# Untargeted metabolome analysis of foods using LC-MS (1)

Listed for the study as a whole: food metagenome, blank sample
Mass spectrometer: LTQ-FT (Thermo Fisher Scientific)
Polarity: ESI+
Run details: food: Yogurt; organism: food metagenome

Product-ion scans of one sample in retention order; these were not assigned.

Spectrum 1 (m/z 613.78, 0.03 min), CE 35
234.9857 100

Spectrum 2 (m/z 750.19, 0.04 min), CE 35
692.2070 100

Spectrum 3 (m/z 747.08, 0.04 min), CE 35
375.0382 100

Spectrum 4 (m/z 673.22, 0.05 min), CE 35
237.9943 71
577.4722 100

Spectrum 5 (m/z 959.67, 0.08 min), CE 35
847.4048 100

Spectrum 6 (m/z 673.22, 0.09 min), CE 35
199.8197 100

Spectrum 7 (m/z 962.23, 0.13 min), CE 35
377.2704 23
386.3367 16
490.1219 10
614.2486 100
640.7184 13

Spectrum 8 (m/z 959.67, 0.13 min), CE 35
596.2702 72
838.5906 100

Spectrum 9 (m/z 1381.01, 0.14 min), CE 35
1277.3386 100

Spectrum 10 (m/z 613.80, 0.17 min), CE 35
272.2595 100

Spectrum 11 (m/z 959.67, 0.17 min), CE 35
296.4765 44
396.3619 44
762.1575 100

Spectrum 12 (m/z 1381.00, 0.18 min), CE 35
950.0698 100
1152.1001 31

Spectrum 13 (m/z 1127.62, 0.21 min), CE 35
516.6989 100
821.0691 61

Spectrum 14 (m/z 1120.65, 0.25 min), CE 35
578.1898 100

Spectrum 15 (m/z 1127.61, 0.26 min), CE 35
331.4696 100
357.4431 97
716.3287 22
760.0240 43

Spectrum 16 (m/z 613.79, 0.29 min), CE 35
548.5839 100

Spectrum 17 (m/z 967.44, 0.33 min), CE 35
586.0531 100

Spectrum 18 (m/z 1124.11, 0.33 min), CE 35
701.3383 100

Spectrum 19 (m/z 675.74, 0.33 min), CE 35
294.2381 20
634.8784 100

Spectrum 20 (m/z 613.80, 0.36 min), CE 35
204.8445 100
330.9432 22

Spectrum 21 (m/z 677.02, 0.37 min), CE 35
355.2269 100

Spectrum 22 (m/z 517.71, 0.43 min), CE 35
256.2543 100

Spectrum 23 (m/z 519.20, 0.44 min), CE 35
269.7527 100

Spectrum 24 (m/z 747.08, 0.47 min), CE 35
317.9989 100
420.2979 73

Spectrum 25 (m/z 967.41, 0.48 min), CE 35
547.3715 100

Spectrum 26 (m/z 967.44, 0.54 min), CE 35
372.9734 20
502.8878 100

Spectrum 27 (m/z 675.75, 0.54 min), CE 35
208.9564 100
268.6753 85

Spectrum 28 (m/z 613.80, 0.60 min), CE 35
403.2384 100

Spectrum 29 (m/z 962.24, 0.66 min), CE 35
498.6642 36
531.6014 100

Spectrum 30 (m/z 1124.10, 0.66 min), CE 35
982.1357 100

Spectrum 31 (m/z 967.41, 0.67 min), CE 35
354.3924 75
510.4606 33
776.5280 100

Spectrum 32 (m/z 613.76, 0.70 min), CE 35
435.0872 100

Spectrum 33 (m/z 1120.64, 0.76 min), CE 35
553.7791 100

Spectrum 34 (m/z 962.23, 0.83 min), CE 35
618.9340 100

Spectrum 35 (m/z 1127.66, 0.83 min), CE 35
391.0364 100

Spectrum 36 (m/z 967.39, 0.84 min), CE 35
532.5466 26
655.1967 100
801.1158 22

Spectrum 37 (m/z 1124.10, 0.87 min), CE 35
511.0160 30
1048.6821 100

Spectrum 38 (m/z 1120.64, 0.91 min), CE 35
524.8903 100

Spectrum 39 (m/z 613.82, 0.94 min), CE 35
297.6326 28
447.0518 100

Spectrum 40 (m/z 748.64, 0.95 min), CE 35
221.3978 100

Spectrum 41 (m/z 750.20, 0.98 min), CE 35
729.2466 100

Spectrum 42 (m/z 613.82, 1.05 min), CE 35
205.4001 100

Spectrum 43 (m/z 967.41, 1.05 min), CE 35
401.6699 100

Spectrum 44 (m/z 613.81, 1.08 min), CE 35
286.9039 100
293.5995 50

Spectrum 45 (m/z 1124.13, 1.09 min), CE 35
550.6840 100

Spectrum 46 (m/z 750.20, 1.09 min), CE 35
258.0491 100

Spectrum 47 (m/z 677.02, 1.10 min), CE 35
189.2765 100

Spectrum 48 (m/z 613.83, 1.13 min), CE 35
257.8905 23
297.4115 32
546.7274 100

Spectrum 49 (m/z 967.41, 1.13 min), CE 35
350.3020 100
494.8609 59

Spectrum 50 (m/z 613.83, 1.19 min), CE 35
344.3340 100

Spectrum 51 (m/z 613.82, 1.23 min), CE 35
424.1987 71
520.6631 100

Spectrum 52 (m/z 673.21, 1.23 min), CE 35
224.1573 100
399.4190 23
492.4042 37
499.4860 35

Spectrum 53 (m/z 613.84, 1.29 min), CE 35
171.5597 100

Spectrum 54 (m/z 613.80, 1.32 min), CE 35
608.3289 100

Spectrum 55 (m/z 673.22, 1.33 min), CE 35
424.7578 70
584.6190 100

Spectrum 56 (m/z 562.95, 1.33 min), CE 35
203.9341 100
507.0250 80

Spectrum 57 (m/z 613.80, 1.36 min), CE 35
305.2099 100

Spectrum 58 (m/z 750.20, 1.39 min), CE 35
405.7892 100
447.4430 28
463.1421 34
524.1614 82
729.5353 60

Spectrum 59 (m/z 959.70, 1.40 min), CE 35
477.7966 34
873.7346 100

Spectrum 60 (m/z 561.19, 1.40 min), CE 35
456.8658 100
469.9359 48

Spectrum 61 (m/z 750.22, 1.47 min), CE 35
500.0705 100

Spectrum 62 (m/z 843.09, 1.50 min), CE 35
418.9213 34
437.5184 100
691.4778 80

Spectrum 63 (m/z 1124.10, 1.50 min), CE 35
392.0529 100
1025.8688 24

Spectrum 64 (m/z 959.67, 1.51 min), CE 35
385.8366 22
490.3144 16
642.6469 9
748.5909 100

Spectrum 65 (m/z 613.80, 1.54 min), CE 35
360.3745 100
591.3810 42

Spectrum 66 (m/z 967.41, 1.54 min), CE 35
736.3839 100

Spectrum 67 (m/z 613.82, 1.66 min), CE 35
599.0490 100

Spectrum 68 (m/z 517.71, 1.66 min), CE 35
292.7361 100

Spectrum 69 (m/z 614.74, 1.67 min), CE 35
166.0605 100
426.2498 89

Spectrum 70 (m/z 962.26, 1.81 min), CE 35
448.1008 100
820.2087 41

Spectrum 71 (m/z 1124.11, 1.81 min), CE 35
832.1302 100

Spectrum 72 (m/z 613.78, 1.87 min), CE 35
508.8504 100

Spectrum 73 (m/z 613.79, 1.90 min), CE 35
220.7367 100
556.1587 28

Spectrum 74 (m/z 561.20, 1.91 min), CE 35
363.4312 100

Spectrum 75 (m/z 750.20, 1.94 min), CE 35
200.2676 17
672.7003 100

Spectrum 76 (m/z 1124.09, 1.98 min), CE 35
714.5438 100

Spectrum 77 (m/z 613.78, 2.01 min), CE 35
193.1499 79
411.1152 100

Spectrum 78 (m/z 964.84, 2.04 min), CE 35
500.7662 37
720.8570 100

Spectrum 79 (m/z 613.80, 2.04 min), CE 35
353.3256 100

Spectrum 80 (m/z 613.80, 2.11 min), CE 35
420.2554 100

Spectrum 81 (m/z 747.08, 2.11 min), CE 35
578.4335 100

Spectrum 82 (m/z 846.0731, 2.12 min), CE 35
725.8249 100

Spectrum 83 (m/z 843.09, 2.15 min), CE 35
236.2566 62
669.7586 100
816.4190 66

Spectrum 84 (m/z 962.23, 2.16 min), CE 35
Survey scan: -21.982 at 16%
923.5800 100

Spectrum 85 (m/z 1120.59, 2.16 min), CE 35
745.3387 99
853.3083 100

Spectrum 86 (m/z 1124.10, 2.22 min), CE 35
699.6528 100

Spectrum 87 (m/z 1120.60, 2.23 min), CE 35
370.0128 17
491.0611 37
521.8564 100
855.1268 63
991.2568 17

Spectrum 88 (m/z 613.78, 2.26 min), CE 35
177.7532 100
450.0962 77

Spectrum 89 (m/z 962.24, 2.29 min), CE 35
422.4982 100

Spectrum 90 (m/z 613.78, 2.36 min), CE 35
232.5538 100
345.3876 67

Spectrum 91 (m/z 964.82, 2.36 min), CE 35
900.5721 100
